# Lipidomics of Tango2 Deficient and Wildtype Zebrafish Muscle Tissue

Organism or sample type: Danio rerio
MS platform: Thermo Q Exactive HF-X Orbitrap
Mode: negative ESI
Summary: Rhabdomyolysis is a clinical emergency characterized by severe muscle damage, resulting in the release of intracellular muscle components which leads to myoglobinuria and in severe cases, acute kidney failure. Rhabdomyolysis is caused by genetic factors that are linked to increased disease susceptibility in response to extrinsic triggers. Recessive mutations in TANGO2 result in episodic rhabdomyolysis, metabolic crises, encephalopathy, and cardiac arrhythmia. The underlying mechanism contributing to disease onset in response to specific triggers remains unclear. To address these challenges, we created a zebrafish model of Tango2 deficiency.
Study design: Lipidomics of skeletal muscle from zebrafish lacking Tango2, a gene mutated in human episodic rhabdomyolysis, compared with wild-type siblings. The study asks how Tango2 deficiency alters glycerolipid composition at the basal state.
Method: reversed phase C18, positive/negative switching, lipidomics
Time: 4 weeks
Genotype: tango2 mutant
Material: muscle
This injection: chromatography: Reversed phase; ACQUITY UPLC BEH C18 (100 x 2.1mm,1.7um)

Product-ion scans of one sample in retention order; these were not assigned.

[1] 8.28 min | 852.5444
m_z: [277.218, 307.230, 60.934, 701.556, 213.014, 78.958, 726.890, 827.942, 337.306, 352.119, 199.917, 163.863, 313.896, 216.133]
int: [999, 471, 264, 181, 166, 146, 118, 110, 103, 102, 100, 93, 93, 88]

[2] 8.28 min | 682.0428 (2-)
m_z: [453.033, 682.047, 213.014, 143.011, 650.053, 701.501, 301.660, 60.931, 229.009, 239.011, 94.414, 497.198, 182.971, 141.923, 159.151, 56.644, 56.253, 125.579]
int: [999, 432, 418, 201, 94, 75, 73, 73, 67, 61, 47, 40, 37, 36, 36, 35, 35, 35]

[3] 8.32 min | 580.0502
m_z: [580.050, 367.035, 560.044, 491.045, 559.032, 468.332, 52.966, 157.056]
int: [999, 88, 21, 20, 17, 9, 6, 6]

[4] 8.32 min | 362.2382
m_z: [362.238, 79.956, 80.964, 342.008, 302.987, 60.936, 345.211, 78.984, 295.316, 246.086, 164.145]
int: [999, 94, 27, 8, 8, 7, 6, 6, 6, 5, 5]

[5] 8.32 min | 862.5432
m_z: [219.083, 213.015, 219.058, 755.571, 721.253, 558.134, 234.219, 368.938, 517.580, 597.319, 380.432]
int: [999, 841, 820, 446, 410, 398, 385, 381, 380, 369, 362]

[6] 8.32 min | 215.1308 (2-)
m_z: [182.860, 194.987, 166.993, 125.872, 219.065, 195.007, 128.995, 215.128, 60.581, 197.118, 157.862, 153.128, 167.008, 116.995, 159.042, 171.103, 186.996, 63.554, 141.259, 107.242, 60.799, 239.857]
int: [999, 761, 430, 366, 300, 233, 214, 185, 148, 118, 111, 100, 96, 96, 91, 90, 83, 66, 66, 63, 61, 60]

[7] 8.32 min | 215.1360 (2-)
m_z: [182.860, 194.988, 166.992, 125.873, 219.057, 128.995, 159.043, 60.581, 195.006, 157.863, 153.129, 197.118, 175.001, 186.998, 164.996, 87.726, 209.324, 110.028, 60.578, 70.514]
int: [999, 671, 457, 450, 320, 146, 138, 135, 120, 117, 105, 95, 85, 77, 73, 63, 62, 61, 60, 51]

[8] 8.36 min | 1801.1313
m_z: [327.234, 283.244, 328.238, 862.543, 863.544, 552.311, 224.069, 168.043, 229.197, 284.245, 702.298, 553.314, 132.553, 691.288, 141.841, 335.262, 342.358, 289.992]
int: [999, 443, 246, 176, 163, 117, 87, 86, 76, 70, 56, 47, 36, 33, 33, 33, 32, 32]

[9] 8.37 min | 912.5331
m_z: [327.235, 283.244, 301.705, 78.958, 324.213, 860.490]
int: [999, 466, 275, 189, 170, 163]

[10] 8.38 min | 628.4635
m_z: [362.238, 628.463, 79.957]
int: [999, 95, 34]

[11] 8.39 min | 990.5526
m_z: [112.985, 704.029, 101.868, 567.798, 167.200, 68.995, 341.965, 167.183]
int: [999, 213, 91, 90, 88, 88, 85, 85]

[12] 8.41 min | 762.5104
m_z: [253.218, 301.218, 277.217, 257.227, 78.958, 279.234, 168.043, 301.704, 224.069, 59.013, 60.932, 478.293, 701.844, 60.929, 275.202, 665.064, 196.037, 60.022, 256.276, 153.183]
int: [999, 658, 362, 200, 183, 140, 137, 112, 98, 83, 77, 66, 56, 54, 51, 46, 45, 44, 43, 38]

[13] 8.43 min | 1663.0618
m_z: [277.218, 327.234, 283.244, 328.236, 278.221, 784.499, 140.011, 196.037, 474.266, 301.656, 284.245, 785.508, 229.197, 475.266, 701.765, 478.462, 448.853]
int: [999, 615, 350, 194, 182, 146, 126, 100, 97, 94, 82, 75, 51, 48, 44, 37, 36]

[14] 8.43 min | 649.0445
m_z: [649.046, 435.023, 213.014, 629.042, 347.013, 60.934, 436.029, 60.931, 387.026, 90.861, 327.005, 434.032]
int: [999, 212, 28, 28, 27, 24, 20, 15, 15, 15, 14, 14]

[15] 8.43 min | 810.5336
m_z: [267.234, 265.218, 277.218, 275.203, 218.960, 365.270, 78.958, 179.084, 347.259, 446.897, 176.817, 501.940, 219.854, 239.197, 79.114]
int: [999, 679, 626, 600, 494, 284, 207, 134, 129, 121, 114, 112, 111, 105, 102]

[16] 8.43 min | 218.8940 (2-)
m_z: [174.990, 198.999, 178.992, 198.982, 170.987, 60.584, 154.993, 132.989, 190.994, 225.987, 189.142, 175.037, 78.014, 127.602, 65.253, 51.436]
int: [999, 780, 736, 667, 389, 221, 220, 196, 170, 165, 162, 152, 144, 143, 120, 118]

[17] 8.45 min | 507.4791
m_z: [507.479, 60.935, 465.186, 60.932, 270.271]
int: [999, 22, 12, 11, 11]

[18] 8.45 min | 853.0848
m_z: [853.089, 277.216, 327.234, 213.016, 60.933, 702.046, 78.958, 764.248, 60.936, 119.866, 140.898, 721.347, 363.282, 179.130, 64.961, 315.117, 124.113]
int: [999, 565, 285, 204, 193, 190, 153, 146, 135, 135, 131, 123, 118, 115, 114, 105, 96]

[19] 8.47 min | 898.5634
m_z: [303.234, 327.233, 301.704, 283.244, 702.060, 480.945, 70.942, 65.992, 72.019]
int: [999, 656, 487, 307, 260, 200, 176, 174, 162]

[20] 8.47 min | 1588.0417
m_z: [277.218, 327.233, 283.245, 784.498, 711.380, 474.261, 140.012, 196.037, 711.504, 229.194, 1411.504, 1127.822, 327.193, 351.520, 121.031, 772.933, 532.698, 227.810, 112.638, 218.302, 117.076, 162.032, 110.642, 315.035]
int: [999, 808, 405, 254, 159, 143, 128, 97, 81, 74, 72, 71, 69, 66, 63, 61, 59, 59, 58, 57, 55, 54, 54, 53]

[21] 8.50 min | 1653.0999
m_z: [279.233, 301.219, 303.232, 277.218, 788.531, 280.235, 257.227, 789.532, 168.043, 702.118, 302.219, 301.652, 258.717, 1296.677, 1282.444, 169.677, 1200.306, 263.198, 1015.518, 186.269, 156.800, 169.697]
int: [999, 766, 611, 610, 377, 288, 199, 192, 184, 168, 161, 153, 150, 147, 144, 139, 135, 134, 132, 127, 119, 114]

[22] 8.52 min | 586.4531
m_z: [586.452, 333.212, 80.964, 79.956, 60.935, 350.238, 209.098, 315.349, 303.315, 99.053]
int: [999, 67, 61, 55, 55, 37, 22, 18, 17, 16]

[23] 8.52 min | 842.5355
m_z: [307.229, 327.233, 283.244, 78.958, 711.566, 60.940, 168.042, 404.088, 224.070, 809.489, 307.842]
int: [999, 449, 225, 179, 151, 138, 137, 83, 77, 76, 70]

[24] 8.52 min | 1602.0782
m_z: [277.218, 253.218, 279.233, 301.215, 711.654, 303.232, 738.510, 788.530, 257.224, 787.564, 148.773, 361.653, 127.584, 211.665, 168.043]
int: [999, 890, 593, 461, 373, 291, 288, 280, 136, 109, 109, 107, 106, 102, 99]

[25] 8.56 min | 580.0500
m_z: [580.050, 367.035, 59.013, 559.037, 560.046, 301.710, 491.045, 60.936, 60.933, 511.037, 289.876, 478.158, 347.032, 475.734]
int: [999, 84, 23, 18, 16, 14, 13, 10, 9, 8, 7, 6, 6, 6]

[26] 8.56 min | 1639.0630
m_z: [327.234, 283.243, 219.071, 328.235, 140.012, 284.243, 524.280, 196.038, 834.508, 835.512, 229.196, 117.395, 525.289, 367.717, 1325.551, 1314.901, 113.085, 223.773, 423.332, 246.157, 174.375]
int: [999, 436, 273, 232, 190, 153, 135, 117, 115, 96, 70, 70, 68, 66, 66, 65, 62, 57, 56, 55, 49]

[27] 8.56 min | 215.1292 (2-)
m_z: [182.859, 194.987, 166.992, 219.074, 215.129, 128.995, 159.042, 125.872, 195.006, 60.581, 197.118, 153.128, 171.101, 116.995, 60.584, 212.426, 59.663, 115.138, 143.805, 129.912, 68.017, 82.497, 127.784]
int: [999, 600, 383, 287, 228, 208, 149, 143, 143, 125, 114, 112, 89, 87, 76, 72, 68, 67, 67, 67, 64, 61, 58]

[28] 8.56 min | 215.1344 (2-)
m_z: [182.860, 194.987, 166.992, 219.058, 195.006, 159.041, 128.995, 125.872, 60.580, 164.996, 153.128, 151.588, 116.143, 113.898]
int: [999, 635, 361, 287, 160, 158, 142, 117, 78, 76, 75, 72, 59, 58]

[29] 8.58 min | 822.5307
m_z: [227.202, 327.234, 315.234, 283.245, 701.799, 78.958, 60.933, 277.219, 253.218, 301.219, 60.936, 252.932, 251.093, 134.957, 148.974, 85.022, 144.079]
int: [999, 520, 283, 236, 160, 159, 156, 137, 129, 118, 95, 93, 88, 83, 81, 80, 77]

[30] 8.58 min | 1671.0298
m_z: [327.234, 283.245, 328.237, 712.448, 284.246, 140.011, 524.278, 229.194, 196.038, 834.508, 1655.603, 576.834, 251.217, 167.598, 240.881, 262.533, 159.165, 158.627]
int: [999, 474, 294, 231, 163, 149, 109, 105, 92, 82, 72, 71, 67, 64, 64, 60, 58, 54]

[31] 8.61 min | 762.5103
m_z: [227.202, 327.232, 283.243, 253.218, 277.218, 78.958, 224.069, 61.987, 301.217, 168.042, 60.935, 227.227, 60.932, 229.198, 279.234, 59.013]
int: [999, 164, 155, 153, 132, 124, 83, 79, 77, 75, 66, 49, 42, 42, 39, 34]

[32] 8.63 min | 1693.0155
m_z: [327.234, 283.244, 711.840, 301.655, 328.236, 140.011, 857.526, 284.246, 524.277, 1662.104, 855.519, 196.038, 241.010, 218.985, 230.196, 126.178, 207.363]
int: [999, 569, 379, 344, 233, 200, 168, 153, 134, 133, 131, 122, 110, 103, 99, 98, 91]

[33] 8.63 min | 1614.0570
m_z: [327.234, 283.243, 301.656, 711.915, 196.038, 140.011, 524.281, 834.513, 328.236, 229.197, 327.192, 538.928, 343.146, 552.632, 359.714]
int: [999, 454, 147, 140, 135, 122, 120, 117, 76, 67, 59, 45, 45, 44, 41]

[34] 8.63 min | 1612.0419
m_z: [327.234, 283.243, 218.969, 834.505, 524.277, 140.011, 1009.476, 229.196, 169.999, 324.839]
int: [999, 500, 361, 197, 156, 127, 92, 86, 74, 72]

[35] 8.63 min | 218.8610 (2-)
m_z: [174.990, 198.999, 178.992, 198.982, 170.987, 175.037, 132.990, 190.993, 82.081, 65.266, 58.422, 61.253, 199.018, 60.583, 118.710, 144.051, 171.003, 92.816, 85.796, 88.983, 106.118]
int: [999, 895, 707, 679, 592, 276, 238, 212, 206, 200, 195, 192, 190, 183, 180, 172, 169, 166, 163, 161, 155]

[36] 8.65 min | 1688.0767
m_z: [327.234, 283.243, 524.279, 140.011, 834.512, 229.194, 301.656, 196.037, 327.193, 702.379, 612.458, 691.137, 651.447, 366.697, 184.331, 126.187]
int: [999, 527, 163, 125, 124, 122, 98, 97, 78, 71, 51, 45, 43, 40, 40, 38]

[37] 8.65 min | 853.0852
m_z: [853.087, 213.013, 60.932, 60.929, 702.414, 702.298, 152.994, 581.057, 78.958, 438.795, 435.683, 111.895, 80.886]
int: [999, 209, 157, 137, 126, 107, 100, 96, 93, 84, 79, 78, 71]

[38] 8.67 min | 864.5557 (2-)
m_z: [702.200, 329.247, 436.028, 191.979, 521.602, 132.570, 324.301, 130.643, 228.169]
int: [999, 775, 605, 536, 511, 500, 496, 475, 442]

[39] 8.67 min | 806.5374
m_z: [327.234, 283.245, 78.958, 436.285, 271.229, 60.932, 277.219, 321.246, 152.996, 255.235, 60.929]
int: [999, 364, 364, 310, 245, 201, 180, 179, 146, 146, 145]

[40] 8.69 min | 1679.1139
m_z: [279.233, 303.234, 277.218, 280.236, 327.231, 764.526, 304.235, 839.549, 702.402, 278.220, 838.549, 168.044, 1479.129, 776.714, 765.540, 702.566, 188.869]
int: [999, 784, 760, 272, 266, 223, 205, 202, 200, 187, 135, 133, 122, 112, 107, 97, 89]
